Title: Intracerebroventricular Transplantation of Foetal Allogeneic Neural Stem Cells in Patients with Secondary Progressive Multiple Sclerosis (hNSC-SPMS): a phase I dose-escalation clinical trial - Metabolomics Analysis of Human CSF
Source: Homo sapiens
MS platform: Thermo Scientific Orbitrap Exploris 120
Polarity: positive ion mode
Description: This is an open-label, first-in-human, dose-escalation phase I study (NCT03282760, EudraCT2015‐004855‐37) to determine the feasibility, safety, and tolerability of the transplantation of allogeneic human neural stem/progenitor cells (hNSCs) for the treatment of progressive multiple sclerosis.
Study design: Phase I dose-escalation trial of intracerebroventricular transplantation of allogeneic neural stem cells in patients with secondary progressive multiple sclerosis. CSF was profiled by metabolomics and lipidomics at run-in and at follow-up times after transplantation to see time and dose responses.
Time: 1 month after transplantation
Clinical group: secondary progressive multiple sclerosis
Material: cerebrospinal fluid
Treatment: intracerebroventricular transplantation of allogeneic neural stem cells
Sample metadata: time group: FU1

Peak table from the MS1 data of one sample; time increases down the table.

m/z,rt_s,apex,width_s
90.5071,83,3.0e5,2
114.9716,83,1.1e5,42
86.0064,83,9.8e4,24
100.0141,83,1.4e5,54
70.0125,84,1.4e5,52
155.9743,84,1.7e5,57
172.0184,84,6.7e4,38
177.9797,84,5.8e4,5
96.9610,84,5.5e4,43
87.5052,84,5.4e4,6
305.8994,84,7.8e4,5
303.2530,84,8.0e4,58
456.1682,85,9.0e4,49
119.0294,85,9.3e4,4
188.0005,85,1.1e5,53
183.9856,85,9.4e4,53
148.0185,85,6.9e4,19
131.9037,85,6.1e4,23
153.9485,86,1.8e5,53
142.9591,86,1.2e5,43
369.3517,86,9.2e4,65
629.1957,86,8.5e4,60
149.0597,86,5.9e4,14
119.5174,86,5.8e4,9
112.5196,86,5.1e4,7
119.0293,87,1.2e5,2
101.0117,87,6.5e4,22
120.0809,87,7.1e5,14
255.2319,87,3.6e5,77
224.0670,87,6.2e4,55
105.0164,87,5.5e4,1
90.5071,87,3.5e5,4
101.0963,87,1.5e5,50
143.0396,87,1.1e5,33
101.5090,87,1.2e5,46
267.1955,87,1.0e5,67
158.0029,88,4.1e5,49
99.0443,88,1.3e5,57
119.0294,88,1.2e5,1
99.5144,88,1.0e5,2
265.2526,88,9.7e4,56
217.0343,88,5.7e4,58
259.8943,88,5.5e4,18
71.0290,88,5.2e4,12
130.0080,88,1.1e5,20
279.2319,88,8.8e4,66
256.2352,88,8.3e4,58
181.9882,88,7.0e4,20
87.5056,88,5.4e4,6
282.2509,89,5.1e4,16
185.9832,89,7.4e4,32
595.1558,89,6.9e4,61
284.2665,89,8.7e4,55
98.0160,89,8.1e4,2
113.0295,89,7.1e4,4
171.1016,89,5.2e4,13
90.5070,90,2.8e5,2
148.9533,90,5.8e4,32
157.9738,90,1.0e5,38
99.5142,91,8.7e4,2
119.0294,91,1.1e5,3
89.0109,91,7.2e4,33
197.0008,91,7.1e4,59
151.9497,91,2.5e5,54
144.1020,91,5.1e4,11
103.0392,92,2.2e5,55
276.8966,92,9.2e4,32
171.1015,92,5.3e4,4
100.0759,93,7.0e5,22
90.5070,93,2.9e5,3
360.3190,93,9.3e4,59
171.9929,93,2.7e5,43
186.9809,93,1.1e5,47
159.0652,93,6.5e4,41
211.9405,94,6.8e4,38
630.1925,94,6.6e4,51
151.0754,94,6.5e4,54
112.5198,94,6.5e4,4
160.9724,94,6.4e4,39
140.9618,94,7.7e4,32
143.9590,94,6.1e4,30
161.9696,94,5.7e4,40
159.9622,94,5.6e4,25
237.2213,94,1.3e5,68
331.9153,94,6.1e4,27
130.9665,94,2.1e5,42
167.9634,94,1.4e5,53
149.9528,95,4.0e5,59
98.0162,95,1.2e5,5
78.9990,95,5.6e4,13
201.9909,95,1.1e5,16
556.1731,95,6.2e4,17
296.0380,95,5.3e4,43
111.5302,95,5.2e4,31
112.0395,95,5.2e4,29
193.9300,95,1.4e5,39
100.5101,96,8.0e5,58
159.9648,96,6.6e4,24
162.9981,96,5.1e4,28
287.8888,96,2.7e5,30
169.9603,96,9.6e4,51
298.0816,96,8.4e4,31
171.9591,96,6.9e4,60
148.9770,96,2.0e5,38
107.0199,96,2.0e5,12
328.9155,96,6.2e4,23
239.2369,96,1.5e5,56
142.9619,97,1.5e5,58
129.9790,97,6.4e4,51
113.0295,97,6.2e4,17
156.9660,97,1.0e5,37
90.5070,98,3.5e5,9
176.9719,98,3.1e5,41
365.1935,98,5.5e4,21
171.1016,98,5.4e4,6
318.8866,98,5.5e4,42
200.9721,99,2.5e5,43
353.2664,99,5.1e4,15
87.5057,100,6.2e4,4
125.0711,100,6.6e4,20
153.1274,100,5.5e4,62
119.0294,100,8.0e4,2
143.9590,100,5.9e4,7
143.0339,101,1.2e5,60
204.9668,101,6.4e4,14
87.5058,101,5.8e4,2
441.1886,102,8.9e4,33
215.0162,102,1.5e5,5
119.0294,102,1.0e5,2
98.0162,102,9.2e4,8
257.2111,102,8.0e4,56
194.1176,103,1.0e5,3
201.1121,103,6.0e4,51
186.9562,103,5.2e5,38
304.8915,103,8.3e4,26
119.5174,103,5.4e4,15
240.1806,103,5.2e5,2
247.1665,104,1.6e5,1
252.0728,104,1.1e5,1
233.0996,104,5.7e4,3
220.1179,104,1.0e5,1
200.9957,104,9.8e4,6
239.2006,104,5.5e4,61
256.2635,104,2.0e5,85
199.9879,104,1.9e5,41
149.9559,105,1.3e5,5
182.0811,105,8.1e4,2
232.1543,105,3.7e5,2
159.0258,105,3.6e5,1
277.1258,105,3.1e5,1
166.0863,105,1.5e5,3
232.0274,105,1.4e5,1
292.3758,105,1.1e5,4
303.8838,105,1.1e5,5
187.0965,105,8.8e4,4
221.0345,105,6.9e4,2
326.9733,105,6.4e4,1
254.2196,105,5.7e4,6
105.9537,106,6.5e5,1
173.1285,106,5.1e5,1
247.1152,106,1.4e5,1
189.9798,106,1.1e5,3
166.0838,106,9.3e4,4
171.1016,106,7.1e4,6
295.2268,106,6.3e4,56
159.9647,106,5.9e4,6
145.9793,106,3.8e5,4
298.0969,106,3.4e5,1
247.1289,106,2.1e5,1
147.9774,106,1.9e5,5
136.1122,106,1.3e5,2
258.2176,106,1.3e5,1
155.0703,106,1.0e5,52
161.9975,106,9.1e4,2
174.1125,106,7.6e4,1
98.0163,106,7.4e4,2
131.9618,106,7.2e4,1
148.9532,106,6.2e4,2
157.0835,106,3.2e5,2
144.1020,106,7.5e4,5
158.9860,106,6.9e4,4
109.5242,106,6.3e4,4
147.0376,106,2.3e5,1
275.1101,106,2.1e5,1
311.2217,106,5.6e4,14
137.0598,106,5.2e4,6
143.0397,107,5.0e5,1
146.0601,107,3.4e5,2
187.0941,107,1.6e5,1
108.5177,107,1.0e5,7
167.1067,107,6.4e4,4
506.9625,107,4.6e5,2
182.0691,107,4.2e5,1
508.9608,107,3.5e5,3
280.9969,107,2.5e5,1
128.0707,107,1.8e5,19
115.0755,107,1.4e5,3
524.9348,107,1.2e5,2
522.9366,107,8.9e4,2
328.2331,107,7.7e5,1
195.1128,107,4.8e5,1
134.5521,107,2.2e5,1
263.0059,107,1.8e5,2
520.1391,107,1.4e5,68
282.2792,107,8.3e4,5
175.0900,107,7.5e4,15
169.0971,107,7.2e4,3
153.0486,107,8.8e5,1
194.0922,107,6.0e5,1
431.1146,107,5.9e5,1
134.0347,107,5.5e5,1
162.5539,107,5.4e5,1
153.5479,107,5.0e5,1
288.0405,107,4.8e5,1
158.0964,107,4.3e5,1
143.5386,107,3.9e5,1
156.0441,107,3.8e5,1
200.0703,107,3.7e5,1
316.0354,107,3.6e5,1
156.5539,107,3.5e5,1
269.0423,107,3.5e5,1
172.1099,107,3.4e5,1
295.1290,107,2.9e5,1
190.0863,107,2.7e5,1
182.0974,107,2.6e5,1
253.2162,107,2.5e5,73
142.0399,107,2.4e5,1
138.0714,107,2.3e5,1
206.0945,107,2.2e5,1
122.0248,107,1.7e5,1
278.0324,107,1.6e5,1
113.0172,107,1.2e5,3
169.0859,107,1.1e5,9
144.0374,107,1.0e5,1
101.0599,107,9.6e4,43
216.1707,108,4.9e5,2
144.5252,108,3.4e5,1
279.0317,108,1.7e5,1
243.0428,108,1.6e5,1
133.0173,108,1.5e5,2
110.0602,108,1.5e5,2
155.9933,108,1.4e5,5
117.5302,108,9.2e4,6
173.0808,108,9.0e4,4
134.0330,108,8.0e4,2
135.1017,108,4.1e5,1
343.2116,108,3.9e5,81
150.1278,108,1.9e5,2
272.2301,108,1.3e5,63
667.1770,108,1.2e5,67
174.1277,108,1.0e5,3
117.9597,108,8.2e4,6
158.1176,108,9.3e5,1
157.0835,108,7.1e5,1
393.2096,108,7.0e5,1
903.0693,108,5.3e5,1
190.9793,108,3.7e5,54
215.0889,108,2.1e5,2
114.9643,108,1.3e5,7
172.0055,108,1.1e5,17
114.9672,108,1.1e5,8
835.1049,109,4.6e5,1
835.0460,109,3.7e5,1
119.0295,109,1.3e5,5
891.6471,109,9.0e5,1
954.0490,109,5.2e5,1
259.1152,109,5.1e5,2
287.1003,109,3.1e5,1
737.5093,110,8.6e5,1
715.7208,110,6.2e5,1
829.4464,110,5.7e5,1
805.0604,110,4.8e5,2
663.8587,110,4.6e5,1
947.9382,110,4.5e5,1
663.7585,110,3.8e5,2
715.4978,110,3.4e5,1
715.6095,110,3.2e5,2
947.7935,110,2.7e5,2
919.6374,110,2.4e5,1
664.1597,110,2.4e5,2
329.1596,110,8.4e5,83
829.5718,110,7.0e5,1
948.2247,110,5.4e5,1
804.9352,110,4.5e5,1
830.1985,110,3.9e5,1
459.2566,110,2.6e5,2
194.0789,110,2.6e5,1
303.1415,110,2.6e5,2
830.3230,110,2.0e5,2
804.8098,110,3.8e5,2
763.2539,110,2.7e5,2
141.0911,110,2.6e5,2
192.9762,110,2.4e5,50
211.1303,110,2.3e5,1
203.0811,110,1.7e5,2
99.0098,110,1.6e5,12
68.9935,110,6.5e5,12
948.0808,110,4.7e5,2
213.1097,110,3.2e5,1
115.0755,110,2.1e5,1
90.5070,111,3.1e5,7
107.0199,111,2.0e5,12
257.0995,111,1.9e5,1
259.1514,111,4.9e5,1
252.1570,111,3.2e5,1
405.2386,111,2.0e5,80
157.0859,111,1.2e5,3
213.1418,111,5.5e5,2
966.6642,111,2.4e5,2
764.3131,111,2.4e5,4
194.9750,111,1.7e5,31
98.0137,111,4.1e5,62
287.8889,111,3.4e5,6
969.6096,111,2.0e5,2
865.7250,111,1.7e5,2
93.5039,111,1.6e5,6
104.5072,111,1.2e5,5
126.0551,111,1.1e5,5
966.4999,112,5.9e5,2
966.5531,112,5.2e5,2
859.4756,112,3.7e5,2
385.2199,112,3.4e5,2
959.3279,112,3.3e5,3
862.3506,112,2.5e5,3
862.6013,112,2.4e5,3
73.0647,112,2.2e5,1
915.7334,112,2.2e5,2
865.6020,112,1.6e5,2
169.0859,112,1.6e5,8
112.9670,112,1.3e5,8
959.3840,112,5.2e5,1
959.1605,112,3.8e5,2
102.0341,112,3.4e5,7
766.8681,112,2.8e5,3
862.4764,112,2.4e5,2
559.1316,112,2.4e5,14
959.5485,112,2.1e5,2
257.1680,112,2.0e5,2
119.0294,112,1.5e5,3
169.1223,112,1.4e5,2
766.9800,112,4.3e5,3
966.3874,112,4.2e5,2
966.4424,112,3.7e5,2
764.0900,112,2.7e5,4
915.7879,112,2.6e5,2
909.0492,112,2.6e5,2
837.7126,112,1.6e5,2
485.1129,112,1.4e5,9
281.2476,112,1.3e5,15
834.8384,112,1.2e5,3
946.7670,112,1.2e5,1
149.1172,113,4.6e5,1
94.0452,113,3.4e5,6
908.9959,113,3.3e5,1
966.7224,113,3.0e5,2
243.1201,113,2.9e5,1
766.7567,113,2.7e5,4
328.9155,113,2.5e5,5
915.5763,113,2.4e5,2
128.0707,113,1.8e5,5
859.7266,113,1.7e5,4
769.4236,113,1.7e5,4
687.6812,113,1.3e5,2
764.5350,113,1.2e5,1
77.9988,113,9.2e5,11
966.6112,113,4.9e5,2
959.2725,113,3.9e5,2
301.1257,113,2.7e5,1
959.6065,113,2.6e5,3
109.5243,113,2.6e5,9
108.0151,113,2.5e5,11
763.9788,113,2.5e5,2
859.3502,113,2.4e5,3
862.2248,113,2.1e5,2
236.1257,113,1.4e5,3
129.9790,113,8.6e4,5
239.0890,113,9.0e5,1
217.1911,113,8.3e5,2
112.5279,113,7.0e5,64
212.1257,113,6.6e5,2
287.1465,113,6.4e5,1
134.0432,113,3.4e5,1
111.5220,113,3.2e5,10
137.0962,113,3.1e5,1
687.8824,113,2.8e5,2
102.5093,113,2.4e5,6
767.2024,113,2.3e5,2
690.2818,113,2.2e5,2
764.2013,113,2.0e5,4
195.9935,113,1.9e5,19
195.1125,113,1.9e5,1
91.5047,113,1.5e5,8
183.0215,113,1.4e5,2
167.9985,113,1.1e5,10
152.9949,113,4.8e5,10
210.0891,113,4.2e5,2
766.6451,113,2.2e5,2
147.9774,113,2.1e5,16
119.0295,113,2.1e5,1
863.1041,113,1.8e5,3
